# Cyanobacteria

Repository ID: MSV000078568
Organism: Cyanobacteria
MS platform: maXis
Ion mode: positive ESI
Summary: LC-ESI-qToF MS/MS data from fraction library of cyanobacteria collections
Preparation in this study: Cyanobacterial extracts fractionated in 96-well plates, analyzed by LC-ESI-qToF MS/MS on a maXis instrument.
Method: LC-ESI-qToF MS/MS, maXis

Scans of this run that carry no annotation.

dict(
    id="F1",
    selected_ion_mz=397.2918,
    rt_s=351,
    peak_list=[
    (98.0346, 6),
    (113.0232, 9),
    (127.0340, 4),
    (197.1106, 5),
    (219.1327, 3),
    (239.1587, 4),
    (254.1861, 9),
    (256.9712, 4),
    (269.1614, 7),
    (283.1881, 12),
    (295.1884, 27),
    (296.1875, 6),
    (351.8918, 4),
    (359.0217, 4),
    (378.1805, 4),
    (379.2789, 14),
    (380.2934, 7),
    (397.2917, 100)
]
)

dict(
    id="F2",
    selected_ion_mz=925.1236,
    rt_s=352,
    peak_list=[
    (355.1457, 12),
    (413.1023, 44),
    (433.0517, 21),
    (435.0476, 16),
    (447.0661, 50),
    (448.0753, 16),
    (449.0807, 74),
    (450.0764, 22),
    (451.0777, 49),
    (453.0219, 13),
    (453.0642, 15),
    (471.0289, 13),
    (496.0355, 12),
    (497.0372, 22),
    (499.0440, 31),
    (501.0356, 36),
    (922.0085, 100),
    (923.0221, 17)
]
)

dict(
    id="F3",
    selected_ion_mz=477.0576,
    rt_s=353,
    peak_list=[
    (89.8903, 6),
    (135.0974, 6),
    (150.0339, 9),
    (179.0008, 8),
    (188.0527, 100),
    (189.0572, 14),
    (207.0002, 12),
    (208.9991, 9),
    (217.0794, 26),
    (219.0940, 22),
    (235.1308, 9),
    (242.9720, 26),
    (243.9750, 8),
    (244.9727, 26),
    (338.9193, 6),
    (377.1710, 6),
    (475.0498, 8),
    (477.0637, 6)
]
)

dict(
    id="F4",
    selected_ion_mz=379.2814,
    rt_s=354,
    peak_list=[
    (107.9681, 5),
    (121.8782, 4),
    (131.9076, 5),
    (134.0952, 4),
    (135.1136, 4),
    (200.8898, 4),
    (219.1798, 5),
    (252.0525, 5),
    (253.1059, 5),
    (272.9321, 4),
    (290.0549, 4),
    (303.2666, 5),
    (325.1629, 6),
    (332.9581, 6),
    (346.8543, 6),
    (356.2023, 4),
    (376.8866, 5),
    (379.2818, 100)
]
)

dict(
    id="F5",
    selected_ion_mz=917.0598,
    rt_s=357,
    peak_list=[
    (241.0825, 10),
    (341.1251, 9),
    (433.0504, 84),
    (434.0530, 21),
    (435.0480, 52),
    (436.0502, 16),
    (438.0630, 9),
    (449.0865, 9),
    (469.0262, 100),
    (470.0352, 12),
    (471.0262, 71),
    (472.0298, 25),
    (473.0204, 47),
    (474.0207, 8),
    (475.0238, 9),
    (751.7718, 8),
    (758.2034, 7),
    (826.1758, 8)
]
)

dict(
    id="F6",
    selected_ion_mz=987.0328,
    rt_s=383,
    peak_list=[
    (188.0534, 12),
    (202.0619, 12),
    (389.1074, 33),
    (390.1112, 12),
    (391.1018, 14),
    (415.0534, 33),
    (417.0481, 17),
    (425.0847, 16),
    (427.0833, 14),
    (487.0074, 95),
    (488.0079, 28),
    (489.0044, 100),
    (490.0073, 34),
    (491.0006, 50),
    (492.0049, 15),
    (522.9878, 14),
    (524.9832, 19),
    (987.0325, 13)
]
)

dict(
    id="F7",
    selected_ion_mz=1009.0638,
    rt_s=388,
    peak_list=[
    (447.0673, 76),
    (449.0643, 31),
    (483.0449, 95),
    (484.0425, 23),
    (485.0429, 66),
    (499.0086, 24),
    (501.0088, 29),
    (509.0393, 92),
    (510.0423, 29),
    (511.0370, 100),
    (512.0393, 22),
    (513.0386, 29),
    (545.0156, 63),
    (547.0128, 78),
    (548.0078, 21),
    (551.0352, 37),
    (1007.0589, 22),
    (1009.0712, 21)
]
)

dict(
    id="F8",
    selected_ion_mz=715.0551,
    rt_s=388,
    peak_list=[
    (134.0972, 9),
    (188.0532, 29),
    (202.0613, 9),
    (206.9999, 15),
    (219.0930, 10),
    (353.1465, 11),
    (425.0844, 9),
    (427.0847, 11),
    (429.0773, 13),
    (444.0607, 46),
    (445.0582, 100),
    (446.0564, 93),
    (447.0561, 47),
    (448.0559, 13),
    (462.5481, 9),
    (499.0101, 21),
    (501.0113, 19),
    (712.5677, 11)
]
)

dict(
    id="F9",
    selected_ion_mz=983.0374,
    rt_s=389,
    peak_list=[
    (353.1306, 15),
    (389.1075, 28),
    (401.0374, 14),
    (415.0504, 34),
    (416.0610, 9),
    (417.0551, 15),
    (425.0843, 23),
    (427.0809, 10),
    (451.0273, 12),
    (483.0416, 10),
    (487.0059, 100),
    (488.0105, 20),
    (489.0040, 81),
    (490.0095, 26),
    (491.0030, 26),
    (522.9818, 15),
    (524.9780, 9),
    (526.9940, 12)
]
)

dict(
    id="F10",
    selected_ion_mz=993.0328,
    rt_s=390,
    peak_list=[
    (389.1061, 37),
    (391.1079, 26),
    (417.0478, 29),
    (447.0682, 47),
    (448.0722, 27),
    (449.0623, 86),
    (483.0432, 36),
    (485.0419, 60),
    (487.0448, 28),
    (489.0069, 85),
    (490.0081, 28),
    (491.0007, 100),
    (492.0050, 29),
    (493.0051, 45),
    (526.9937, 21),
    (528.9886, 79),
    (529.9888, 23),
    (530.9921, 48)
]
)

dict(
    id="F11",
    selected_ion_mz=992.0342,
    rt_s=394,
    peak_list=[
    (353.1298, 23),
    (389.1051, 17),
    (390.1169, 26),
    (391.1071, 27),
    (415.0588, 23),
    (417.0497, 18),
    (427.0799, 16),
    (447.0624, 17),
    (487.0078, 27),
    (489.0034, 100),
    (490.0080, 78),
    (491.0014, 97),
    (492.0023, 32),
    (492.9976, 31),
    (525.9850, 19),
    (526.9844, 19),
    (989.0369, 20),
    (990.0169, 20)
]
)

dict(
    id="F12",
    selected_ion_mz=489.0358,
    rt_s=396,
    peak_list=[
    (173.0222, 9),
    (174.0155, 8),
    (179.0018, 10),
    (188.0541, 8),
    (189.0573, 15),
    (241.0788, 9),
    (391.1070, 6),
    (427.0728, 10),
    (429.0831, 7),
    (448.0699, 18),
    (449.0634, 100),
    (450.0654, 68),
    (451.0609, 92),
    (452.0665, 25),
    (453.0547, 15),
    (486.0444, 21),
    (487.0387, 84),
    (489.0361, 25)
]
)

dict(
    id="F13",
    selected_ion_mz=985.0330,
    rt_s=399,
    peak_list=[
    (353.1282, 9),
    (389.1099, 23),
    (391.1110, 9),
    (400.0235, 12),
    (401.0403, 11),
    (415.0527, 29),
    (427.0861, 9),
    (485.0473, 7),
    (487.0059, 100),
    (488.0089, 32),
    (489.0017, 94),
    (490.0045, 20),
    (491.0009, 35),
    (492.0102, 11),
    (522.9884, 8),
    (523.9877, 9),
    (524.9772, 12),
    (528.9769, 7)
]
)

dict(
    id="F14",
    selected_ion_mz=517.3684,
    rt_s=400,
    peak_list=[
    (133.9801, 10),
    (199.0605, 8),
    (219.0916, 8),
    (315.2018, 8),
    (385.1684, 8),
    (433.1556, 8),
    (435.7527, 10),
    (438.8286, 8),
    (442.8070, 8),
    (444.1022, 7),
    (471.8197, 8),
    (478.5318, 10),
    (479.1677, 8),
    (479.1982, 8),
    (481.1085, 11),
    (496.2397, 7),
    (497.0337, 8),
    (517.3669, 100)
]
)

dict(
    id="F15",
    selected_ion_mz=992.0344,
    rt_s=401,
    peak_list=[
    (190.0520, 13),
    (202.0580, 15),
    (353.1294, 14),
    (389.1071, 18),
    (391.1054, 23),
    (400.0341, 14),
    (417.0479, 17),
    (418.0489, 16),
    (447.0688, 15),
    (487.0107, 27),
    (489.0026, 100),
    (490.0067, 51),
    (491.0035, 66),
    (492.0020, 46),
    (492.9938, 25),
    (494.0093, 14),
    (526.9879, 31),
    (528.9793, 14)
]
)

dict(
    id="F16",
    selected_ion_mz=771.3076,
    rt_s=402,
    peak_list=[
    (145.0416, 7),
    (158.9743, 6),
    (219.0985, 7),
    (229.0874, 6),
    (305.1622, 6),
    (311.1792, 6),
    (311.2554, 100),
    (312.2560, 23),
    (447.0684, 40),
    (448.0639, 12),
    (449.0618, 21),
    (450.1038, 7),
    (483.0417, 39),
    (484.0420, 13),
    (485.0361, 42),
    (487.0375, 15),
    (488.0385, 6),
    (554.7949, 7)
]
)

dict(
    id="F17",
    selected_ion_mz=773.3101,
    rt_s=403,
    peak_list=[
    (311.1757, 8),
    (311.2003, 9),
    (311.2553, 100),
    (312.2581, 23),
    (447.0662, 33),
    (448.0703, 19),
    (449.0656, 28),
    (450.0686, 12),
    (451.0627, 9),
    (464.2712, 10),
    (483.0475, 47),
    (484.0410, 13),
    (485.0383, 50),
    (485.0868, 18),
    (486.0402, 12),
    (487.0388, 36),
    (488.0383, 10),
    (590.8572, 8)
]
)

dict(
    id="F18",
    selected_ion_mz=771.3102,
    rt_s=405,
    peak_list=[
    (75.0885, 5),
    (188.0523, 5),
    (202.0650, 5),
    (311.2552, 100),
    (312.2594, 16),
    (313.2689, 8),
    (353.1383, 5),
    (447.0691, 29),
    (448.0668, 13),
    (449.0632, 15),
    (450.0620, 7),
    (483.0429, 36),
    (484.0428, 9),
    (485.0391, 45),
    (486.0483, 13),
    (487.0383, 22),
    (628.8821, 5),
    (765.3883, 5)
]
)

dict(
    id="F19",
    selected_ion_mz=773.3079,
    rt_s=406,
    peak_list=[
    (188.0538, 5),
    (207.0020, 5),
    (310.1661, 5),
    (311.2545, 100),
    (312.2590, 15),
    (389.1038, 11),
    (389.1781, 5),
    (447.0681, 23),
    (448.0666, 7),
    (449.0632, 26),
    (450.0722, 8),
    (483.0419, 31),
    (484.0423, 10),
    (485.0420, 53),
    (487.0376, 25),
    (488.0508, 9),
    (612.7635, 4),
    (661.7756, 4)
]
)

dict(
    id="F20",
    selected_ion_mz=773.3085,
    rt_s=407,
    peak_list=[
    (156.1933, 5),
    (188.0513, 9),
    (208.9895, 8),
    (311.2563, 100),
    (312.2602, 19),
    (313.2634, 6),
    (447.0672, 29),
    (448.0654, 18),
    (449.0635, 34),
    (450.0665, 11),
    (451.0611, 7),
    (483.0420, 30),
    (484.0489, 16),
    (485.0424, 51),
    (486.0431, 16),
    (487.0345, 23),
    (489.0387, 8),
    (613.7559, 5)
]
)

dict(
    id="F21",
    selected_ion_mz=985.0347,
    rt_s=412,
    peak_list=[
    (171.0146, 12),
    (281.0133, 11),
    (311.1199, 10),
    (389.1072, 29),
    (390.1114, 10),
    (391.1093, 17),
    (403.0267, 10),
    (415.0537, 30),
    (417.0544, 17),
    (425.0830, 20),
    (487.0063, 98),
    (488.0115, 27),
    (489.0036, 100),
    (490.0052, 49),
    (491.0042, 55),
    (522.9794, 24),
    (524.9818, 13),
    (985.0388, 22)
]
)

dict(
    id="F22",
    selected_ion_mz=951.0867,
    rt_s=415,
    peak_list=[
    (180.9946, 3),
    (389.1071, 4),
    (391.1027, 5),
    (447.0671, 42),
    (448.0687, 20),
    (449.0633, 56),
    (450.0674, 25),
    (451.0634, 20),
    (452.0612, 5),
    (453.0634, 4),
    (483.0433, 26),
    (484.0471, 9),
    (485.0413, 100),
    (486.0449, 32),
    (487.0380, 77),
    (488.0381, 22),
    (489.0332, 11),
    (490.0343, 5)
]
)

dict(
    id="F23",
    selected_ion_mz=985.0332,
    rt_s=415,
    peak_list=[
    (188.0596, 13),
    (202.0636, 11),
    (219.0941, 10),
    (281.0184, 10),
    (309.0071, 17),
    (386.9001, 10),
    (389.1100, 13),
    (391.1060, 12),
    (415.0504, 20),
    (417.0425, 10),
    (447.0686, 9),
    (487.0055, 100),
    (488.0092, 14),
    (489.0046, 100),
    (490.0084, 25),
    (491.0017, 34),
    (492.0072, 10),
    (523.5859, 13)
]
)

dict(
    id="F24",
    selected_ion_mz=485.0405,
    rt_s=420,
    peak_list=[
    (135.0975, 5),
    (188.0527, 15),
    (207.9974, 7),
    (219.0950, 7),
    (353.1342, 5),
    (359.8558, 5),
    (406.1581, 6),
    (425.0826, 7),
    (427.0889, 6),
    (442.1915, 5),
    (447.0665, 100),
    (448.0729, 17),
    (449.0616, 54),
    (450.0669, 13),
    (451.0623, 18),
    (452.0685, 8),
    (483.0439, 51),
    (485.0411, 66)
]
)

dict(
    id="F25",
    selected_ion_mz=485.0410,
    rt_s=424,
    peak_list=[
    (133.0921, 12),
    (143.0273, 9),
    (188.0513, 24),
    (202.0622, 10),
    (206.9939, 18),
    (314.2375, 9),
    (389.1213, 9),
    (428.1818, 13),
    (447.0669, 62),
    (448.0651, 40),
    (449.0621, 100),
    (450.0720, 23),
    (451.0600, 43),
    (452.0760, 12),
    (473.9227, 11),
    (482.3049, 11),
    (483.0410, 88),
    (485.0383, 70)
]
)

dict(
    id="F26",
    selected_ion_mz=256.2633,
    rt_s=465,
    peak_list=[
    (142.0796, 5),
    (144.1369, 7),
    (158.1497, 8),
    (167.9025, 6),
    (179.1013, 6),
    (180.8904, 9),
    (180.9225, 5),
    (187.9668, 6),
    (188.9833, 6),
    (197.0799, 7),
    (212.1473, 6),
    (213.9166, 5),
    (221.9290, 7),
    (226.0278, 8),
    (234.9478, 6),
    (238.1345, 7),
    (245.2888, 7),
    (256.2632, 100)
]
)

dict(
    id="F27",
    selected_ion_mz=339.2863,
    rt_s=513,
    peak_list=[
    (80.9672, 5),
    (158.9720, 5),
    (173.8609, 6),
    (212.8847, 7),
    (248.9092, 5),
    (263.1763, 6),
    (270.1284, 6),
    (288.7992, 6),
    (298.2620, 5),
    (301.1987, 7),
    (316.0155, 6),
    (322.2593, 5),
    (326.1729, 7),
    (337.1006, 6),
    (337.2305, 5),
    (337.3606, 7),
    (339.2860, 100)
]
)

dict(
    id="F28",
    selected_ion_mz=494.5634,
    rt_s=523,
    peak_list=[
    (82.9565, 9),
    (158.9594, 6),
    (212.8875, 6),
    (220.0385, 8),
    (220.1685, 7),
    (226.9537, 9),
    (244.9650, 6),
    (250.9166, 7),
    (258.9568, 6),
    (259.1074, 6),
    (271.1467, 6),
    (288.9217, 16),
    (301.1910, 6),
    (320.7959, 7),
    (356.9141, 6),
    (418.8885, 6),
    (430.9141, 7),
    (494.5653, 100)
]
)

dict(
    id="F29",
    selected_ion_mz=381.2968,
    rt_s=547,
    peak_list=[
    (104.9127, 4),
    (155.0067, 7),
    (158.9619, 5),
    (226.9444, 4),
    (255.1610, 6),
    (257.2459, 5),
    (321.2059, 5),
    (325.1526, 6),
    (334.8790, 5),
    (364.2796, 5),
    (366.3377, 7),
    (372.3010, 6),
    (379.4166, 6),
    (381.2966, 100)
]
)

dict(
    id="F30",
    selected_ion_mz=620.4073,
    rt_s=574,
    peak_list=[
    (158.0147, 6),
    (160.9658, 6),
    (226.9536, 7),
    (249.1604, 6),
    (260.1465, 8),
    (311.2988, 6),
    (333.9182, 7),
    (471.1026, 6),
    (484.2749, 7),
    (486.8758, 7),
    (522.6064, 7),
    (586.8631, 6),
    (588.8804, 7),
    (617.4352, 11),
    (617.9261, 10),
    (618.3463, 7),
    (618.4194, 7),
    (620.4111, 100)
]
)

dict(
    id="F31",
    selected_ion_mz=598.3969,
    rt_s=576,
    peak_list=[
    (158.9594, 7),
    (187.1467, 6),
    (188.1009, 8),
    (226.9517, 12),
    (296.1348, 6),
    (350.8554, 7),
    (362.9317, 7),
    (452.2523, 9),
    (457.2822, 6),
    (459.2976, 7),
    (465.2172, 6),
    (519.9506, 6),
    (576.0839, 7),
    (582.9262, 6),
    (587.4185, 7),
    (595.9004, 14),
    (596.2311, 7),
    (598.3944, 100)
]
)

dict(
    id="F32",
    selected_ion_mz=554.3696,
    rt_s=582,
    peak_list=[
    (133.0877, 7),
    (200.9464, 7),
    (283.1944, 6),
    (293.1924, 7),
    (307.2835, 6),
    (308.8941, 6),
    (383.1125, 7),
    (394.8023, 6),
    (441.2899, 7),
    (478.7800, 6),
    (518.8473, 6),
    (527.8859, 9),
    (544.3893, 8),
    (551.3683, 9),
    (551.6348, 6),
    (552.5514, 6),
    (552.5935, 8),
    (554.3690, 100)
]
)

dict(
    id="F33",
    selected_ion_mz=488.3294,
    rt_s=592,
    peak_list=[
    (158.9669, 9),
    (188.0543, 9),
    (216.9229, 9),
    (226.9507, 8),
    (312.0403, 9),
    (390.4052, 8),
    (420.8869, 8),
    (434.8851, 14),
    (443.8593, 8),
    (468.3806, 8),
    (469.8593, 10),
    (485.3575, 5),
    (486.3226, 13),
    (486.4192, 8),
    (488.3313, 100)
]
)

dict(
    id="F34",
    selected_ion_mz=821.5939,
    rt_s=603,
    peak_list=[
    (136.9478, 9),
    (345.7882, 9),
    (413.8038, 9),
    (416.7648, 8),
    (430.9014, 9),
    (432.8414, 9),
    (456.8351, 8),
    (480.5330, 8),
    (489.6954, 9),
    (498.9087, 9),
    (519.2606, 8),
    (556.8227, 8),
    (668.8678, 9),
    (672.7444, 9),
    (726.3100, 11),
    (747.7728, 11),
    (780.7699, 9),
    (821.5986, 100)
]
)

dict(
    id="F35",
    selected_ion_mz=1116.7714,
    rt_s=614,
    peak_list=[
    (158.9658, 8),
    (228.9554, 16),
    (295.9327, 9),
    (345.1485, 9),
    (430.9182, 9),
    (457.2551, 15),
    (475.2250, 8),
    (555.8653, 9),
    (557.8709, 8),
    (566.8884, 19),
    (569.3788, 100),
    (570.3806, 53),
    (570.4871, 9),
    (571.3828, 9),
    (580.0081, 8),
    (592.8097, 9),
    (741.7385, 10),
    (1085.2994, 8)
]
)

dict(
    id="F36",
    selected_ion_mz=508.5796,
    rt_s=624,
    peak_list=[
    (140.1149, 6),
    (226.9484, 19),
    (252.8790, 7),
    (256.2982, 6),
    (301.1664, 7),
    (308.9115, 8),
    (371.1671, 11),
    (399.3236, 7),
    (441.2854, 6),
    (442.2985, 10),
    (442.8707, 6),
    (465.0475, 6),
    (474.4692, 6),
    (499.3347, 7),
    (506.4362, 6),
    (506.5571, 7),
    (506.5929, 7),
    (508.5782, 100)
]
)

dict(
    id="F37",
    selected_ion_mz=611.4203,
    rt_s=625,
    peak_list=[
    (158.9658, 20),
    (189.0708, 9),
    (217.0810, 9),
    (221.1439, 10),
    (226.9480, 16),
    (273.1460, 9),
    (355.2903, 9),
    (388.8692, 8),
    (404.9114, 10),
    (457.2555, 31),
    (555.1838, 9),
    (569.3765, 100),
    (570.3851, 45),
    (575.8295, 14),
    (577.3972, 9),
    (609.3940, 8),
    (609.4403, 9),
    (611.4217, 57)
]
)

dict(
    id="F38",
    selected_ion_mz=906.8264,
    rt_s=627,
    peak_list=[
    (226.9516, 100),
    (288.9585, 9),
    (352.8829, 9),
    (362.9176, 13),
    (430.9164, 23),
    (449.0792, 9),
    (494.5613, 15),
    (566.8907, 19),
    (569.3728, 17),
    (575.2673, 11),
    (634.8881, 31),
    (664.7668, 10),
    (702.8710, 10),
    (736.8140, 9),
    (747.7409, 8),
    (827.1912, 9),
    (838.8445, 11),
    (904.5515, 13)
]
)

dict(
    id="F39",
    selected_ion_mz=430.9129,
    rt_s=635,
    peak_list=[
    (109.1001, 6),
    (158.9660, 19),
    (184.8896, 8),
    (185.2338, 5),
    (226.8539, 6),
    (226.9519, 100),
    (227.9531, 13),
    (228.9528, 6),
    (250.8874, 6),
    (311.3015, 7),
    (312.3029, 5),
    (316.8534, 5),
    (318.8726, 5),
    (320.8648, 7),
    (362.9316, 6),
    (428.3023, 7),
    (428.9807, 7),
    (429.4054, 7)
]
)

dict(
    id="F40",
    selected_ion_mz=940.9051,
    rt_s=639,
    peak_list=[
    (174.9438, 8),
    (226.9509, 26),
    (275.1534, 7),
    (334.9411, 7),
    (362.9238, 12),
    (430.9107, 7),
    (494.5691, 8),
    (495.5531, 7),
    (522.5977, 100),
    (523.5990, 34),
    (524.6104, 10),
    (549.2630, 7),
    (649.2261, 7),
    (665.2180, 9),
    (702.8688, 10),
    (824.7990, 7),
    (875.6635, 9),
    (876.6533, 7)
]
)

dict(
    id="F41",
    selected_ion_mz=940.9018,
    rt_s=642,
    peak_list=[
    (158.9635, 12),
    (226.9503, 35),
    (342.2108, 7),
    (362.9299, 13),
    (417.2116, 8),
    (430.9134, 10),
    (522.5966, 100),
    (523.5984, 30),
    (524.6044, 23),
    (532.9976, 7),
    (615.1697, 7),
    (634.8672, 8),
    (665.2177, 8),
    (666.9125, 8),
    (714.7956, 7),
    (770.8432, 8),
    (803.8458, 8),
    (854.3141, 7)
]
)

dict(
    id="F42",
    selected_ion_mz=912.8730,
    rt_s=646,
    peak_list=[
    (159.0068, 8),
    (227.0097, 23),
    (300.8689, 8),
    (301.2558, 8),
    (363.0161, 13),
    (442.9885, 8),
    (494.6949, 100),
    (495.7009, 51),
    (496.6979, 20),
    (522.7356, 7),
    (527.9510, 8),
    (607.4132, 7),
    (629.0079, 10),
    (637.1923, 8),
    (689.9798, 9),
    (809.9485, 8),
    (834.4583, 8),
    (859.4443, 8)
]
)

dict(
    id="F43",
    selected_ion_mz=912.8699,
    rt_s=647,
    peak_list=[
    (159.0033, 7),
    (227.0129, 16),
    (228.0095, 8),
    (242.9888, 10),
    (252.9346, 9),
    (295.2460, 9),
    (363.0160, 13),
    (369.3349, 9),
    (422.0058, 10),
    (431.0312, 18),
    (494.6917, 100),
    (495.7025, 45),
    (535.4139, 8),
    (579.5589, 9),
    (627.0067, 8),
    (708.9953, 9),
    (812.8792, 8),
    (844.4120, 8)
]
)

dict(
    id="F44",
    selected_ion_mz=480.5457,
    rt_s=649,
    peak_list=[
    (227.0240, 9),
    (245.0186, 10),
    (245.2025, 10),
    (253.1682, 14),
    (308.0472, 9),
    (308.1625, 11),
    (315.2407, 9),
    (343.2940, 9),
    (373.3117, 10),
    (383.1606, 9),
    (387.6941, 9),
    (413.3715, 10),
    (420.9951, 10),
    (439.3829, 11),
    (441.4117, 100),
    (442.4165, 41),
    (445.3796, 9),
    (456.9906, 10)
]
)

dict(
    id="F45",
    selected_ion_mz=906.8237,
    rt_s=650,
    peak_list=[
    (159.0052, 21),
    (227.0115, 100),
    (228.0157, 12),
    (363.0240, 24),
    (431.0244, 23),
    (435.2225, 12),
    (442.4136, 16),
    (479.8943, 12),
    (486.1770, 16),
    (494.6936, 46),
    (499.0321, 28),
    (525.7801, 12),
    (567.0396, 14),
    (635.0347, 29),
    (703.0391, 22),
    (771.0335, 12),
    (839.0296, 12),
    (903.7988, 14)
]
)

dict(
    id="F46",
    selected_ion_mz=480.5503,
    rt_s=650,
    peak_list=[
    (106.9809, 9),
    (112.0133, 9),
    (201.9454, 8),
    (207.1584, 11),
    (227.0037, 8),
    (252.9441, 11),
    (311.9175, 8),
    (341.9612, 8),
    (402.2537, 9),
    (428.8216, 8),
    (439.3936, 16),
    (441.2400, 9),
    (441.4097, 100),
    (442.3530, 7),
    (442.4165, 29),
    (443.4308, 8),
    (477.9383, 10),
    (478.4520, 7)
]
)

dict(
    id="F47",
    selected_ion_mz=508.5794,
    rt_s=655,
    peak_list=[
    (91.0203, 14),
    (139.1830, 12),
    (184.9905, 18),
    (227.0055, 12),
    (251.2930, 13),
    (255.7786, 13),
    (307.0508, 16),
    (308.0615, 13),
    (381.0270, 12),
    (439.3723, 14),
    (441.5262, 100),
    (442.5246, 43),
    (443.0917, 13),
    (453.9997, 12),
    (454.0294, 12),
    (474.5599, 14),
    (483.5057, 13),
    (493.4856, 15)
]
)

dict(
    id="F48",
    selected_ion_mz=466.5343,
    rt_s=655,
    peak_list=[
    (159.0512, 100),
    (227.0666, 46),
    (253.0096, 36),
    (312.2480, 50),
    (338.1504, 45),
    (363.1208, 36),
    (431.1389, 35)
]
)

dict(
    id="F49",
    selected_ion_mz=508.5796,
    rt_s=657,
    peak_list=[
    (100.1269, 23),
    (149.1015, 19),
    (159.0461, 35),
    (178.9256, 20),
    (224.2276, 20),
    (227.0747, 18),
    (241.0974, 19),
    (249.9285, 19),
    (279.8640, 21),
    (348.6840, 26),
    (375.0777, 19),
    (375.9805, 19),
    (385.8930, 21),
    (441.5237, 100),
    (442.5321, 67),
    (453.0166, 19),
    (506.7899, 23),
    (506.8392, 23)
]
)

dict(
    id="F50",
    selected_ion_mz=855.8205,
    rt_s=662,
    peak_list=[
    (159.0033, 4),
    (227.0118, 12),
    (388.9507, 3),
    (435.3431, 3),
    (440.6800, 4),
    (441.3112, 4),
    (441.4123, 100),
    (442.1104, 3),
    (442.4177, 23),
    (443.4147, 5),
    (567.0098, 3),
    (586.0663, 4),
    (596.9353, 4),
    (703.0546, 6),
    (717.9980, 4),
    (719.9677, 5),
    (783.4283, 3),
    (853.7668, 5)
]
)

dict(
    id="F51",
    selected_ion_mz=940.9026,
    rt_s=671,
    peak_list=[
    (159.0481, 16),
    (226.7868, 8),
    (227.0692, 58),
    (280.7341, 7),
    (379.0946, 7),
    (431.1371, 7),
    (473.1326, 6),
    (499.1414, 10),
    (522.8667, 100),
    (523.8718, 38),
    (524.8766, 11),
    (557.5399, 7),
    (572.5370, 7),
    (606.5215, 7),
    (665.5714, 13),
    (666.5435, 9),
    (703.2301, 14),
    (771.2554, 9)
]
)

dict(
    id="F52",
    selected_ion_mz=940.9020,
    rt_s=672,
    peak_list=[
    (227.0679, 37),
    (243.0528, 8),
    (295.0919, 12),
    (363.1172, 12),
    (499.1557, 18),
    (517.0781, 8),
    (517.4992, 8),
    (522.8694, 100),
    (523.8709, 45),
    (524.8750, 9),
    (567.1742, 13),
    (635.1978, 9),
    (665.5524, 19),
    (666.5672, 12),
    (703.2369, 8),
    (707.1821, 8),
    (827.1675, 8),
    (938.0757, 10)
]
)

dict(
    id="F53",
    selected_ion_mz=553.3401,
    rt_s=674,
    peak_list=[
    (148.1961, 5),
    (159.0496, 6),
    (268.9579, 7),
    (283.1711, 6),
    (349.0856, 6),
    (431.1584, 7),
    (441.4423, 17),
    (497.5384, 100),
    (498.5428, 36),
    (499.5457, 9),
    (509.9995, 6),
    (515.5577, 6),
    (533.2014, 6),
    (538.5813, 7),
    (550.6320, 8),
    (550.9183, 16),
    (551.5854, 6),
    (551.7912, 8)
]
)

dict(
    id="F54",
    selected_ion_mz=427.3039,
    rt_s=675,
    peak_list=[
    (127.8940, 9),
    (159.0472, 21),
    (221.2506, 10),
    (227.0699, 100),
    (228.0692, 8),
    (263.2586, 8),
    (292.7424, 11),
    (327.3545, 8),
    (363.1143, 7),
    (385.3423, 9),
    (385.4400, 7)
]
)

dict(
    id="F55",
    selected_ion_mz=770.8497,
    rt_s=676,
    peak_list=[
    (159.0442, 23),
    (227.0688, 100),
    (261.3045, 8),
    (295.0928, 10),
    (319.3957, 8),
    (353.1038, 8),
    (363.1184, 21),
    (431.1363, 22),
    (441.5100, 9),
    (499.1653, 38),
    (567.1848, 20),
    (567.2619, 8),
    (567.7172, 8),
    (635.2009, 12),
    (700.8837, 8),
    (703.2427, 17),
    (727.8642, 8),
    (768.0753, 9)
]
)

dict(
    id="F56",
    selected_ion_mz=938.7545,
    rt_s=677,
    peak_list=[
    (227.0694, 67),
    (363.1203, 15),
    (495.8380, 9),
    (521.0206, 9),
    (522.8688, 100),
    (523.8702, 47),
    (524.8762, 14),
    (538.0817, 11),
    (550.5579, 9),
    (635.2116, 12),
    (647.5645, 13),
    (659.6248, 11),
    (665.5668, 17),
    (703.2374, 20),
    (768.6900, 9),
    (771.2560, 12),
    (827.1288, 9),
    (887.2635, 11)
]
)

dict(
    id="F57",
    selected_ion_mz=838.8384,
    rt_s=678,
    peak_list=[
    (159.0487, 21),
    (201.0480, 9),
    (227.0700, 100),
    (229.0799, 16),
    (295.0934, 13),
    (363.1099, 12),
    (431.1343, 21),
    (459.4414, 9),
    (469.1969, 8),
    (473.4024, 10),
    (499.1576, 9),
    (519.2938, 9),
    (539.1476, 8),
    (567.1823, 32),
    (569.2038, 10),
    (635.2166, 26),
    (703.2261, 34),
    (706.2498, 9)
]
)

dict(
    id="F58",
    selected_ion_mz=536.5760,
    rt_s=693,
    peak_list=[
    (100.0054, 37),
    (227.0723, 74),
    (272.9825, 29),
    (294.9536, 36),
    (301.3338, 29),
    (315.3201, 30),
    (400.1449, 31),
    (409.3653, 30),
    (441.5239, 100),
    (442.5211, 34),
    (448.0036, 32),
    (472.0253, 34),
    (499.6530, 41),
    (504.5827, 37),
    (533.7763, 30),
    (534.1107, 58),
    (534.6719, 32),
    (534.8333, 42)
]
)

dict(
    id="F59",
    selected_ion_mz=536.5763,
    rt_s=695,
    peak_list=[
    (159.0519, 78),
    (227.0662, 84),
    (255.0977, 82),
    (307.0524, 54),
    (318.9503, 56),
    (337.0977, 66),
    (337.1297, 76),
    (363.1359, 60),
    (441.5254, 63),
    (442.5302, 100),
    (452.0589, 59),
    (455.0311, 57),
    (470.1689, 59),
    (518.8448, 74),
    (532.0475, 57),
    (533.6177, 90),
    (534.8455, 87),
    (534.8953, 59)
]
)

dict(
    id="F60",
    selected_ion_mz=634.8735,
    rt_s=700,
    peak_list=[
    (159.0460, 54),
    (227.0695, 100),
    (228.0749, 7),
    (243.1917, 7),
    (247.1445, 10),
    (295.0906, 18),
    (316.1621, 7),
    (352.4229, 9),
    (363.1171, 65),
    (364.1184, 9),
    (431.1409, 91),
    (432.1458, 7),
    (499.1603, 30),
    (568.1721, 7),
    (569.6772, 20),
    (570.6854, 14),
    (599.6935, 6),
    (632.7256, 8)
]
)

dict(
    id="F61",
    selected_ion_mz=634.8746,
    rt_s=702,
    peak_list=[
    (55.9760, 9),
    (159.0467, 43),
    (227.0678, 80),
    (228.0694, 9),
    (264.2574, 8),
    (299.0744, 9),
    (330.8900, 8),
    (363.1133, 100),
    (374.7924, 9),
    (431.1377, 65),
    (432.1435, 9),
    (435.1671, 8),
    (482.7931, 8),
    (483.7823, 8),
    (499.1574, 14),
    (499.3549, 8),
    (568.1912, 10),
    (631.7655, 9)
]
)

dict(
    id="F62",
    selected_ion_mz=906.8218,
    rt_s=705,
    peak_list=[
    (159.0455, 21),
    (227.0697, 100),
    (363.1096, 30),
    (431.1423, 20),
    (460.4623, 14),
    (461.4627, 19),
    (499.1644, 18),
    (515.5112, 20),
    (520.5220, 25),
    (521.5205, 16),
    (575.5593, 33),
    (576.5690, 16),
    (635.2100, 25),
    (661.6508, 31),
    (662.6483, 36),
    (703.2313, 21),
    (904.0311, 35),
    (905.0414, 23)
]
)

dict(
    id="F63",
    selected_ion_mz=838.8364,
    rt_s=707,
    peak_list=[
    (91.0565, 5),
    (159.0480, 18),
    (191.8820, 4),
    (227.0696, 100),
    (228.0661, 5),
    (291.3507, 5),
    (295.0989, 10),
    (363.1173, 10),
    (431.1385, 17),
    (499.1659, 6),
    (567.1895, 18),
    (568.1854, 8),
    (635.2011, 12),
    (700.3011, 5),
    (703.2264, 19),
    (703.3286, 4),
    (704.2181, 7),
    (705.8019, 4)
]
)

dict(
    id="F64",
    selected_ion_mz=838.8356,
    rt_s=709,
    peak_list=[
    (99.0917, 7),
    (120.1327, 7),
    (159.0491, 32),
    (227.0686, 100),
    (228.0673, 7),
    (337.0975, 7),
    (363.1201, 18),
    (371.1592, 7),
    (431.1333, 32),
    (488.1540, 9),
    (499.1618, 12),
    (536.1344, 8),
    (567.1763, 25),
    (635.2092, 22),
    (703.2269, 25),
    (729.8312, 6),
    (771.2598, 10),
    (835.7339, 7)
]
)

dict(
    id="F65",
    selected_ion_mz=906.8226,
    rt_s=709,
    peak_list=[
    (159.0473, 19),
    (227.0709, 100),
    (295.0935, 17),
    (363.1164, 32),
    (431.1409, 20),
    (499.1588, 28),
    (516.5250, 14),
    (520.5179, 23),
    (567.1887, 13),
    (576.5576, 14),
    (593.6029, 17),
    (635.2045, 28),
    (661.6469, 31),
    (662.6568, 30),
    (703.2358, 44),
    (771.2517, 19),
    (904.0242, 33),
    (905.0391, 27)
]
)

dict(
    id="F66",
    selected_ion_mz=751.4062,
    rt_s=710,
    peak_list=[
    (217.0415, 9),
    (227.0698, 36),
    (244.0649, 9),
    (308.0653, 9),
    (380.1185, 13),
    (386.4719, 14),
    (527.0907, 9),
    (567.1940, 11),
    (635.1993, 12),
    (693.6984, 11),
    (694.7148, 9),
    (709.7497, 100),
    (710.7521, 78),
    (711.7455, 36),
    (712.7487, 24),
    (748.2357, 27),
    (748.4554, 9),
    (749.8787, 11)
]
)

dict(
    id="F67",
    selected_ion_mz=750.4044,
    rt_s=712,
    peak_list=[
    (159.0409, 5),
    (209.2117, 5),
    (244.0656, 5),
    (313.3434, 4),
    (362.8822, 5),
    (364.1194, 5),
    (431.1301, 6),
    (686.7943, 5),
    (693.7089, 5),
    (695.7242, 5),
    (696.7224, 5),
    (709.7488, 100),
    (710.7579, 58),
    (711.7511, 50),
    (712.7579, 35),
    (713.7675, 6),
    (747.2297, 21),
    (748.2397, 13)
]
)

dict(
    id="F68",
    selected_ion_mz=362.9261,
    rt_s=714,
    peak_list=[
    (91.0240, 7),
    (135.0751, 8),
    (152.1335, 8),
    (155.1640, 7),
    (159.0450, 70),
    (160.0499, 6),
    (227.0690, 100),
    (228.0677, 7),
    (264.2558, 7),
    (293.1060, 8),
    (295.0863, 8),
    (295.2676, 7),
    (295.7605, 6),
    (360.4285, 8),
    (361.3270, 4),
    (361.3850, 13)
]
)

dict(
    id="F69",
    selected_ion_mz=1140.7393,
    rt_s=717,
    peak_list=[
    (198.2327, 21),
    (227.0696, 100),
    (431.1346, 26),
    (567.1810, 20),
    (591.5737, 30),
    (637.7201, 19),
    (703.2245, 22),
    (732.8790, 19),
    (771.2447, 26),
    (839.2833, 35),
    (876.2084, 21),
    (882.8213, 18),
    (883.9931, 66),
    (885.0007, 73),
    (886.0123, 27),
    (887.0132, 21),
    (955.1730, 18),
    (975.3089, 24)
]
)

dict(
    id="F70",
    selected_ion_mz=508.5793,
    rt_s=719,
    peak_list=[
    (159.0499, 63),
    (227.0664, 39),
    (277.3091, 51),
    (286.3498, 55),
    (350.6988, 55),
    (353.0927, 72),
    (371.3513, 56),
    (371.3781, 58),
    (381.9925, 61),
    (431.1509, 54),
    (432.1768, 54),
    (441.5254, 94),
    (442.5402, 46),
    (480.3690, 52),
    (486.0671, 72),
    (505.5723, 100),
    (505.6037, 59),
    (505.7789, 41)
]
)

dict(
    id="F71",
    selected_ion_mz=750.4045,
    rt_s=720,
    peak_list=[
    (693.7095, 7),
    (694.7104, 2),
    (709.7479, 100),
    (710.7507, 53),
    (711.7469, 49),
    (712.7518, 19),
    (713.7549, 4),
    (748.2350, 4)
]
)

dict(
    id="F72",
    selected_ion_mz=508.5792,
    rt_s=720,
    peak_list=[
    (107.0065, 51),
    (159.0393, 61),
    (207.2032, 72),
    (219.0373, 61),
    (227.0700, 86),
    (301.3263, 56),
    (363.1167, 62),
    (376.1110, 63),
    (402.0460, 54),
    (432.1545, 68),
    (438.4850, 55),
    (441.5180, 100),
    (442.5271, 54),
    (464.7868, 66),
    (465.7706, 65),
    (506.3139, 55),
    (506.8067, 56),
    (506.8606, 55)
]
)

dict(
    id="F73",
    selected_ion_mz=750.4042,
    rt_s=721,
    peak_list=[
    (693.7106, 5),
    (694.7125, 2),
    (709.7481, 100),
    (710.7520, 53),
    (711.7482, 59),
    (712.7507, 22),
    (713.7515, 6)
]
)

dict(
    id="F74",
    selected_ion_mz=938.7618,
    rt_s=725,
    peak_list=[
    (159.0466, 19),
    (227.0692, 100),
    (228.0761, 17),
    (246.7815, 11),
    (251.1606, 12),
    (278.3173, 15),
    (363.1156, 18),
    (403.0493, 12),
    (431.1335, 25),
    (503.1434, 16),
    (522.8665, 25),
    (523.8723, 29),
    (553.5120, 16),
    (567.1799, 15),
    (579.5706, 17),
    (635.1975, 23),
    (665.5612, 26),
    (897.2352, 14)
]
)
